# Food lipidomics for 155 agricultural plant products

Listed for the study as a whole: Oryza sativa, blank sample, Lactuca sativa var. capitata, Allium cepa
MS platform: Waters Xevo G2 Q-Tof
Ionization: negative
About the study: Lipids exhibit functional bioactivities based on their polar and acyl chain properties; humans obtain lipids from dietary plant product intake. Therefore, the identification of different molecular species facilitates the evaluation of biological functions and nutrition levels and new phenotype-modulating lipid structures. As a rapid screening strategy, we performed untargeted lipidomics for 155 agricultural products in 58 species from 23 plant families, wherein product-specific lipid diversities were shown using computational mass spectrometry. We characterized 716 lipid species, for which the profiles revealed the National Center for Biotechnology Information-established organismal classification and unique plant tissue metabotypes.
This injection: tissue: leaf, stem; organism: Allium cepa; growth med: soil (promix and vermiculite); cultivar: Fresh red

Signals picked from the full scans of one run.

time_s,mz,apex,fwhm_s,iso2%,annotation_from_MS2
326,974.7279,9.8e2,8,-,
327,573.4522,3.8e3,5,-,
327,765.6181,2.6e3,4,-,
327,1000.7353,1.0e3,8,45,
329,570.5263,5.7e4,5,9,
329,616.5324,2.3e4,5,11,
329,606.5025,5.3e3,5,36,
331,798.5997,7.6e3,8,13,PE 40:2; C45H86NO8P [M-H]-
331,928.5000,1.0e3,11,-,
332,937.5332,3.7e4,6,44,
332,1051.5114,2.8e3,6,28,
332,951.5417,1.4e3,6,-,
332,927.5093,1.4e3,6,-,
332,976.5668,1.3e3,5,-,
332,989.5067,1.1e3,7,-,
333,531.4413,4.1e3,5,-,
333,954.5266,2.7e3,5,-,
336,684.6154,4.4e3,5,-,
336,557.4597,1.1e3,3,-,
336,674.5868,1.4e3,3,-,
337,638.5987,1.2e3,5,-,
337,701.6049,1.2e3,6,-,
337,872.6251,1.5e3,3,-,
337,637.5938,1.1e3,3,-,
338,685.6186,1.8e3,5,-,
338,856.6205,1.6e3,9,-,
338,158.9755,1.4e3,43,-,
338,855.6346,1.6e3,5,-,
338,881.6504,6.1e3,4,20,
338,513.4289,8.9e2,2,-,
339,871.6229,2.3e3,6,-,
340,726.6230,1.5e4,5,11,C43H84NO7-
340,680.6199,8.7e3,5,8,C42H83NO5 [M-H]-
340,681.6203,3.4e3,6,-,
341,716.5966,7.1e3,6,44,C42H83NO5 [M+Cl]-
341,840.6027,5.6e3,6,35,
341,743.6147,4.8e3,6,-,
341,778.5912,1.6e3,6,-,
341,976.7376,1.6e3,8,-,
341,764.6555,1.1e3,6,-,
341,766.6427,9.5e2,4,-,
344,1030.6917,1.3e3,6,-,
344,797.6048,3.1e3,7,-,
344,825.6188,1.3e3,5,-,
344,109.0400,1.1e3,16,-,
344,977.7397,1.0e3,8,-,
344,917.7120,2.9e3,5,-,
344,906.6804,3.3e3,5,-,
344,871.7025,9.7e2,3,-,
345,423.4208,5.7e3,4,-,
345,824.6174,3.1e3,3,-,
345,916.7093,5.2e3,4,-,
345,584.5425,1.7e3,4,-,
345,1031.6962,9.3e2,2,-,
345,870.7050,2.1e3,4,-,
345,907.6849,1.8e3,5,-,
345,933.6999,1.7e3,4,-,
345,908.6827,1.8e3,4,-,
346,869.6551,1.4e3,4,-,
346,1030.6786,1.4e3,2,-,
347,886.6529,1.0e3,10,-,
347,812.6178,6.0e3,5,-,
347,870.6241,2.7e3,23,-,
347,100.9333,1.6e3,29,-,
348,813.6206,3.1e3,5,-,
348,558.4613,2.8e3,6,-,
348,1007.7292,2.0e3,4,-,
348,871.6269,1.5e3,17,-,
348,1080.7352,1.5e3,6,-,
349,557.4588,7.4e3,5,-,
349,1079.7401,2.7e3,5,29,
349,545.4561,1.7e3,4,-,
350,698.6339,1.1e3,7,-,
350,556.5084,1.0e3,6,-,
351,728.6403,1.1e4,6,-,
351,682.6350,6.1e3,4,-,C42H84NO5-
351,842.6142,4.4e3,5,16,
351,718.6132,4.2e3,7,46,
351,745.6313,3.2e3,7,19,
351,831.6367,2.4e3,7,-,
351,847.6234,1.4e3,10,64,
352,857.6501,1.1e4,6,17,
352,423.4241,3.5e3,6,-,
352,780.6083,1.6e3,8,-,
354,527.4469,3.3e4,6,11,
355,710.6309,7.7e3,7,-,
355,603.5173,4.3e3,5,-,
355,727.6230,3.3e3,8,-,
355,740.6403,1.4e3,8,-,
356,601.4849,1.0e4,8,-,
356,883.6653,7.5e3,6,-,
356,700.6042,3.6e3,6,37,
356,824.6064,2.3e3,8,22,
356,842.6002,1.0e3,7,-,
358,543.4784,1.4e4,7,-,
358,589.4864,9.4e3,10,-,
358,178.8428,3.7e3,8,-,
358,176.8432,2.0e3,9,-,
358,873.6424,1.6e3,11,-,
358,180.8397,1.6e3,11,-,
358,634.5347,1.6e3,5,-,
360,598.5588,1.3e4,6,10,
360,644.5620,7.3e3,6,11,
360,983.7326,2.2e3,10,-,
360,845.6493,2.1e3,6,-,
362,828.6376,2.3e3,8,-,
364,559.4735,2.6e4,7,8,C36H63O4-
365,869.5592,1.7e4,7,20,
366,702.6175,2.6e3,6,-,
367,712.6462,7.7e3,6,14,C43H86NO6-
367,729.6389,2.2e3,7,-,
367,585.4884,2.1e3,7,-,
367,666.6451,1.2e3,6,-,
368,937.5436,1.2e3,10,-,
369,764.6106,1.6e3,11,-,
369,851.6361,1.3e3,7,-,
369,587.5013,9.1e2,6,-,
370,744.6289,2.7e3,5,-,
370,724.6480,1.7e3,3,-,
370,541.4660,1.1e3,3,-,
370,859.6672,1.5e4,6,25,
370,754.6586,4.8e3,4,19,
370,868.6373,2.6e3,5,-,
370,771.6467,2.0e3,5,24,
370,746.6307,1.4e3,4,-,
371,708.6531,2.7e3,6,-,
371,849.6388,2.5e3,7,-,
371,745.6323,1.5e3,4,-,
373,748.6146,1.4e3,5,-,
373,797.6569,1.6e3,5,-,
374,795.6295,3.1e3,5,-,
374,785.5946,1.2e3,2,49,
375,557.4894,1.5e3,2,-,
375,886.6760,1.0e3,4,16,
375,695.4645,1.0e3,7,-,
375,944.7428,9.7e2,3,-,
375,109.0409,1.1e3,16,-,
375,914.6815,9.6e2,6,-,
376,885.6839,1.6e3,8,-,
376,871.5608,9.5e2,2,-,
376,840.6479,3.3e3,5,-,
377,195.8128,8.9e2,4,-,
377,197.8097,1.2e3,9,-,
378,1058.7530,1.2e3,2,-,
378,195.8089,9.6e2,3,-,
378,937.5287,9.5e2,2,-,
378,886.6861,1.1e3,4,-,
378,1057.7568,9.1e2,4,-,
379,573.4881,3.6e3,4,-,
380,585.4885,1.9e4,5,9,C38H65O4-
380,746.6426,2.5e3,6,45,
381,756.6696,4.1e3,5,-,
381,710.6672,1.7e3,3,-,
381,773.6594,1.3e3,6,-,
381,746.6371,2.6e3,4,44,
381,726.6578,2.0e3,4,-,
381,584.5413,1.9e3,3,-,
382,870.6386,2.1e3,7,-,
382,774.6641,1.2e3,3,-,
382,808.6368,8.9e2,5,-,
384,451.4518,8.2e3,5,6,
384,738.6592,2.5e3,5,-,
384,852.6385,9.6e2,5,-,
385,555.4779,5.2e4,6,10,
385,728.6349,8.9e2,5,-,
386,630.5450,1.4e4,7,12,
386,591.4596,1.4e3,6,-,
387,629.5162,3.1e3,6,-,
390,571.5092,3.7e4,6,12,
390,617.5139,3.1e4,6,-,
390,607.4849,5.2e3,6,41,
391,585.4910,4.6e3,6,-,
391,854.6632,4.6e3,9,-,
391,870.6210,9.2e2,6,-,
394,587.5035,2.8e4,5,10,C38H67O4-
394,747.4899,2.3e3,4,-,
395,650.5014,1.5e3,4,-,
395,757.6670,1.5e3,5,-,
395,158.9750,1.0e3,14,-,
395,730.6461,2.3e3,5,-,
395,613.5191,1.2e3,8,-,
396,740.6779,3.4e3,6,-,
396,740.6741,3.2e3,7,-,
398,887.6902,2.3e3,3,-,
398,855.6847,8.8e2,2,-,
398,887.6993,1.7e3,6,-,
398,870.6241,1.1e3,8,-,
399,888.6976,1.1e3,6,-,
399,1443.9311,1.4e3,7,-,
400,825.6965,2.5e3,4,-,
400,939.5342,9.6e2,2,-,
402,1444.9391,1.5e3,14,-,
403,848.6004,4.3e3,5,-,
404,850.6044,1.5e3,4,-,
404,585.5221,1.1e3,3,-,
405,197.8081,1.1e3,17,-,
405,176.8434,3.1e3,8,-,
405,1444.9260,1.1e3,3,-,
405,631.5362,1.1e3,3,-,
406,221.8434,1.1e3,3,-,
